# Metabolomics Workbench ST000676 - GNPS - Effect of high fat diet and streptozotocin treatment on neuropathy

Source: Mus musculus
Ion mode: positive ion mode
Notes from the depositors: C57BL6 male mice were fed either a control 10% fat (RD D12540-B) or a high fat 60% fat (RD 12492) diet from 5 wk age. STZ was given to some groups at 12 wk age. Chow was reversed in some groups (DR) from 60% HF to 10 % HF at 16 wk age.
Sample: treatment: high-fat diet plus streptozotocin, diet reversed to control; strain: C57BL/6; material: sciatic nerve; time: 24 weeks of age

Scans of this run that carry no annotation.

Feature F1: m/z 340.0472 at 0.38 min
112.8956 5
114.8933 10
116.8903 3
176.0409 14
183.0043 19
192.0153 3
207.9869 5
242.0780 100
258.0891 4
264.7545 5
266.7568 6

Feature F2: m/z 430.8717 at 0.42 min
136.9396 98
234.9169 100
332.8941 64
430.8719 24

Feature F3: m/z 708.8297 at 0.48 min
136.9397 15
176.8804 9
218.9456 6
234.9133 46
316.9205 48
332.8933 63
414.8962 45
425.1347 20
428.1277 4
430.8774 12
453.1651 39
512.8691 80
513.0936 4
527.0828 11
528.8400 12
604.7051 5
610.8464 100
626.8259 8
648.8383 8
648.8785 5
648.9684 5
708.8303 92

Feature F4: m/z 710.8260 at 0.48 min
176.8745 39
234.9169 36
236.9134 16
316.9184 27
318.8813 15
332.8900 39
334.8926 39
356.8557 31
414.8941 18
416.8737 22
416.9059 20
425.1375 79
454.8324 41
512.8612 18
514.8566 49
552.8059 16
610.8435 16
612.7960 20
612.8407 50
612.8654 25
650.7806 100
710.8189 70

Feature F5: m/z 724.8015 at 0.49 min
136.9369 22
176.8726 42
234.9155 66
332.8981 93
414.9330 13
425.1362 99
426.1416 34
427.1514 13
430.8654 15
430.8834 25
453.1650 14
528.7551 13
528.8312 24
528.8577 85
566.9631 18
626.8186 100
626.8470 18
626.9906 15
664.7117 20
664.9330 28
664.9991 30
724.8076 70

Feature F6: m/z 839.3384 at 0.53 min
425.1363 55
453.1674 100
839.3414 13

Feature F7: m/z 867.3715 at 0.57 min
451.7282 4
453.1654 100
454.0566 6
454.3943 9
454.7256 4
454.8818 20
867.3698 14

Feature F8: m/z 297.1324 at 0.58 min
105.0672 8
107.0838 4
122.0283 3
133.0640 100
149.0222 71
150.0263 68
160.9029 3
205.0883 7
206.0921 20
214.1605 5
279.1225 17
279.1748 6
279.2277 7
280.1591 31
297.1347 87

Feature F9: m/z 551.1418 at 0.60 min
453.1691 100
551.1433 13

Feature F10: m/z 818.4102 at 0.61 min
119.0855 10
281.1384 5
387.1804 27
404.2073 19
415.2120 100
432.2383 62
818.4125 39

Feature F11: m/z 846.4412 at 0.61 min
119.0853 14
135.0802 6
281.1389 14
295.1186 5
397.2020 5
415.2117 100
432.2381 58
846.4434 20

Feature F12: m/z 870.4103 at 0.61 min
453.1675 22
454.1712 44
455.1692 100
456.1713 81

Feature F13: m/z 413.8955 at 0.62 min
88.1133 46
119.0849 100
120.0861 24
133.0695 8
134.0662 25
135.0772 42
263.1284 99

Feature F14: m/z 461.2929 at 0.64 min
119.0852 50
120.0884 27
135.0792 16
136.0832 8
281.1371 6
282.1421 8
415.2119 11
416.2154 100
444.2090 6

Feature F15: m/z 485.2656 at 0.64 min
71.0612 38
195.1217 2
283.1662 3
284.1782 4
425.1573 7
450.3565 3
450.3700 2
468.3399 3
468.3640 3
485.2605 100

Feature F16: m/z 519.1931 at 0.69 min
104.1064 5
437.1921 100
459.1759 5
519.1937 21

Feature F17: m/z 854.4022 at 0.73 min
437.1924 50
438.1969 91
439.2000 92
440.2010 50
837.4045 4
854.4057 100

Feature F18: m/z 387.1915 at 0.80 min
83.0494 3
175.0143 26
231.0773 4
275.0674 7
313.1205 7
314.1244 19
331.1300 82
370.1851 34
387.1942 100

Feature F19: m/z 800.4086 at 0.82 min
119.0855 7
281.1379 6
313.1206 10
369.1825 47
386.2085 31
415.2106 100
432.2375 29
800.4139 33

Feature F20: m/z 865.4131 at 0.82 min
437.1922 18
451.1506 18
451.2081 100
453.1664 45
865.4070 60

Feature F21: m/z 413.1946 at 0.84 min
105.0700 4
111.0447 3
115.0751 4
119.0844 4
133.0643 90
151.0732 3
263.1274 26
279.1233 76
395.1834 13
396.3116 3
413.1983 100

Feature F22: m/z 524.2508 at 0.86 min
331.1308 10
377.0931 4
387.1938 8
395.1034 17
433.1539 8
451.1651 100
507.2276 8
524.2565 20

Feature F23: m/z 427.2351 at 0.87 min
59.0624 22
119.0837 2
133.0817 1
177.1145 1
344.9787 1
366.9011 1
409.2848 1
409.3286 1
410.3152 5
410.3677 1
427.2344 100

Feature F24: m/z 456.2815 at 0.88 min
59.0622 63
60.0649 7
88.1122 100
119.0879 10
156.1360 20
261.1141 9
397.1986 10
439.2513 11
439.3318 10
454.7299 11

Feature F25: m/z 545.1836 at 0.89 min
425.1460 5
489.1203 100
545.1827 89

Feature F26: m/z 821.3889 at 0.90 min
407.1819 76
437.1920 100
453.1662 31
479.2402 3
821.3785 70

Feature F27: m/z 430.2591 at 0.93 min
88.1116 32
105.0708 3
115.0743 5
119.0862 4
133.0637 79
133.1005 3
171.1071 2
251.1279 60
263.1263 10
279.1219 27
349.2511 3
367.1905 3
385.2040 12
395.1758 3
395.2890 2
413.1943 51
430.2588 100

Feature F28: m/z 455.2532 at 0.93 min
59.0626 39
283.2786 2
455.2523 100

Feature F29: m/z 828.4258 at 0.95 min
119.0845 16
207.1061 4
223.9694 4
247.1489 3
263.1272 18
372.3116 75
396.3129 4
397.2010 100
414.2267 98
414.3220 4
415.2141 85
424.1667 5
432.2389 63
438.1825 4
438.2029 5
439.2557 4
453.1786 5
473.1509 6
530.2106 3
741.4755 15
768.4951 6
768.5373 4

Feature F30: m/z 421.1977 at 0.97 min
153.0686 62
257.0089 55
287.1495 100
326.0491 42
338.9659 64
386.3423 45
404.1756 62

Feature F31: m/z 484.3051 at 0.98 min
88.0744 1
88.1123 43
89.0574 1
133.0852 2
327.2024 4
467.3550 5
484.3038 100

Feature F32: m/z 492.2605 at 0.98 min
59.0622 31
60.0678 8
60.0800 3
88.1130 100
102.1285 4
104.1079 11
184.0707 9
253.1415 7
301.1322 4
351.0954 4
353.1899 14
363.1684 6
410.2711 14
474.4133 5
475.2348 37
475.2601 12
490.7495 9

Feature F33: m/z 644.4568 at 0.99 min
230.2469 100
365.1319 7
366.1438 11
644.4576 82

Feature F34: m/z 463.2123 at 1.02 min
59.0629 11
119.0860 2
120.0877 1
125.1095 1
227.0197 3
257.0366 2
342.0111 1
342.0242 1
359.1781 1
365.1388 5
381.1103 10
403.2028 2
403.2303 1
418.2144 3
422.1665 2
422.1885 2
428.2386 1
430.0880 1
433.1848 5
446.1158 3
446.2317 1
463.2128 100

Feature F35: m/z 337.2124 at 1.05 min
59.0618 52
133.0643 7
157.0985 2
159.1179 3
187.1136 3
279.0912 3
337.2112 100

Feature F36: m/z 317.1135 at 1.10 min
57.0721 1
81.0715 1
95.0866 2
109.1008 1
147.1168 1
170.1632 1
176.1503 1
193.1557 2
213.2443 2
236.2446 2
245.2194 1
246.2262 3
254.2621 1
256.9677 4
264.2372 5
281.2515 9
282.2499 41
299.2578 5
300.2607 22
317.1155 100

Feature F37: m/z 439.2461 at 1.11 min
59.0613 4
83.0510 2
111.0422 10
115.0525 3
117.0687 3
119.0852 73
129.0513 3
133.0611 4
161.1064 3
214.9506 4
261.1100 44
263.1304 6
305.1785 7
321.2439 3
338.2114 11
341.3014 3
379.1815 3
379.2900 2
439.2486 100

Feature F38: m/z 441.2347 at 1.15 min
59.0631 20
89.0630 3
119.0852 33
133.0635 5
133.0819 3
177.1067 4
243.1098 3
283.1771 14
284.1855 7
298.9419 4
311.1509 4
359.1866 2
380.9461 2
380.9833 3
383.2871 3
383.3155 7
397.2066 5
423.3300 2
424.2496 4
424.3349 33
424.3537 7
441.2295 100

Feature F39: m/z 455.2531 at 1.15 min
59.0624 36
312.2523 2
313.2273 2
314.2392 3
455.2502 100

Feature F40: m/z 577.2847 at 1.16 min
59.0619 7
133.0845 1
282.1582 1
299.0505 1
388.2990 4
419.1900 10
517.0889 1
517.3056 1
560.3403 1
560.3844 6
577.2933 100

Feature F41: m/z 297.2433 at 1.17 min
57.0734 3
121.0279 8
121.1028 5
122.0335 3
149.0221 95
150.0255 100
159.1205 4
196.1037 3
205.0846 8
206.0890 23
233.2254 4
261.2217 7
279.1585 5
279.2299 29
280.1635 58
297.2463 58

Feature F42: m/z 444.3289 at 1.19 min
59.0630 6
88.1120 13
119.0838 16
121.0660 9
133.0832 12
165.0947 11
185.1204 8
199.0639 6
199.0774 14
265.1364 16
299.1626 31
315.1732 46
347.3238 9
363.2539 12
385.2217 23
395.2862 11
399.2054 29
399.2534 100
409.2764 15
427.2209 33
427.3111 85
427.3676 11

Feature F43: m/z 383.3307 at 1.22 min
59.0612 1
81.0684 1
119.0852 1
131.0856 2
133.0638 14
159.1146 3
172.0868 1
187.1071 1
211.1531 1
231.1011 7
233.1209 2
247.2396 1
249.1101 10
301.1402 27
365.3047 3
383.3282 100

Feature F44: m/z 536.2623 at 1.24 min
105.0681 10
129.0555 4
133.0645 11
237.1258 6
260.9921 4
279.1227 10
281.0534 5
393.0887 39
399.1798 17
449.1506 38
449.1952 4
454.1647 3
501.3756 4
503.0979 6
519.2374 100
519.2999 4
536.2663 79

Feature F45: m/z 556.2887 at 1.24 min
133.0829 3
142.0250 3
157.0464 3
171.0645 3
228.1298 4
257.1381 28
266.1503 3
273.1346 14
285.0680 2
327.2094 2
336.1614 3
369.1596 5
371.2307 14
380.1441 14
397.1577 2
398.1532 10
415.2712 18
496.1743 2
496.2979 3
522.2776 15
539.4075 7
556.2925 100

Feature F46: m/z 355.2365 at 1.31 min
59.0618 77
119.0862 9
130.9428 3
157.1199 9
205.0797 11
221.1125 4
247.0479 4
299.1412 14
320.2687 4
323.2645 4
337.2963 4
355.2405 100

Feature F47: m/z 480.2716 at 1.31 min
338.2779 4
339.2508 100
480.2743 56

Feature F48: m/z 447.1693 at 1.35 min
129.0097 3
161.0344 29
267.1626 7
279.1033 5
280.9539 4
327.1980 4
335.0361 10
335.0513 7
370.1751 3
387.0141 3
387.2390 6
387.2501 4
387.2600 7
387.2695 3
388.2588 81
391.1073 39
412.2150 6
416.2179 5
430.2411 5
447.1707 100

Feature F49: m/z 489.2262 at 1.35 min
59.0628 21
119.0861 3
120.0883 2
133.0647 5
135.0813 1
231.1028 2
233.1180 2
249.1118 8
250.1150 6
291.1591 2
309.1711 2
310.1725 3
375.1101 2
384.1962 1
392.3510 2
415.2035 2
415.2193 2
416.2111 6
426.2462 2
431.1707 2
472.2791 11
489.2256 100

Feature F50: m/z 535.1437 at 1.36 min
88.1137 3
164.9537 6
182.9696 1
328.9925 4
371.1267 3
414.9709 3
417.0939 6
433.1106 6
433.1331 3
453.1513 6
453.1720 5
476.1951 1
477.0702 1
518.2451 1
535.1454 100

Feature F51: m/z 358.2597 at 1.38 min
115.0378 5
133.0656 7
145.0979 10
165.0542 8
173.1304 7
193.1250 13
197.0849 4
221.1176 14
249.1880 7
253.1439 28
256.9623 34
263.1939 4
277.1751 4
281.2091 38
291.2338 6
309.2051 100
309.2446 5
323.2520 4
341.0920 69
341.2592 10
341.3060 8
358.2639 27

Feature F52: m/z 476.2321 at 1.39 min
243.0193 3
335.2537 4
375.1261 3
419.0880 4
431.1757 100
435.1075 7
435.1241 3
459.2781 4
476.2323 70

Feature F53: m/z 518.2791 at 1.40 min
88.1126 45
102.1269 2
119.0873 3
146.9796 2
281.1389 2
313.2703 2
398.1924 3
415.2226 5
417.2123 2
457.9359 2
459.2412 5
459.2537 3
459.2628 3
477.1369 2
500.2965 2
518.2832 100

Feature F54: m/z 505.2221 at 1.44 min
59.0623 16
74.0954 1
92.0614 1
98.9809 1
362.2582 3
364.2904 16
385.1431 2
432.1890 9
435.1915 1
444.2077 3
446.2358 4
447.1187 8
449.2567 1
487.3485 3
488.2085 4
488.2540 4
488.2964 5
505.2197 100

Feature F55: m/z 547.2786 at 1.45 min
59.0622 6
119.0847 4
133.0632 1
133.0836 1
177.1122 1
184.0708 2
185.0755 2
207.9952 1
247.2066 2
291.2336 2
292.2330 2
383.1372 3
404.2262 4
427.1481 2
427.2167 1
460.2453 1
529.3531 1
529.3782 2
530.2702 1
530.3792 15
545.6566 2
547.2718 100

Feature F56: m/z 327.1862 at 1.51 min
98.9828 16
119.0836 9
152.0605 5
153.0680 3
174.9909 12
215.0270 8
250.9972 9
267.1612 100
285.1758 12
295.2321 4
309.2732 9

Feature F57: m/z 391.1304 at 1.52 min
113.1320 4
149.0228 100
167.0322 14
279.1619 9
349.1552 4
391.1347 47

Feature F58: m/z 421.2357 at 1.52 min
59.0647 1
129.0206 3
143.1141 2
143.1563 3
145.1006 1
275.0154 3
300.9893 2
326.0358 3
329.1575 2
360.0361 1
361.1776 36
362.2410 3
386.2283 5
386.3504 2
404.2339 3
404.3634 3
421.2379 100

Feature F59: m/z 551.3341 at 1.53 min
119.0856 9
120.1010 3
133.0632 5
135.0766 7
137.0743 6
237.1638 10
273.1006 4
273.1798 33
279.1161 4
279.1550 7
301.1398 100
309.1385 11
414.1899 5
491.1925 21
491.2762 5
508.2622 19
508.2833 7
534.2419 4
534.2924 55

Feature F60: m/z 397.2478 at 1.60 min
59.0628 37
89.0636 1
107.0863 3
119.0261 2
119.0864 6
121.0611 1
133.0661 7
135.0779 2
135.1020 2
145.1045 2
207.0986 2
263.1253 5
296.1989 2
379.3248 6
397.2473 100
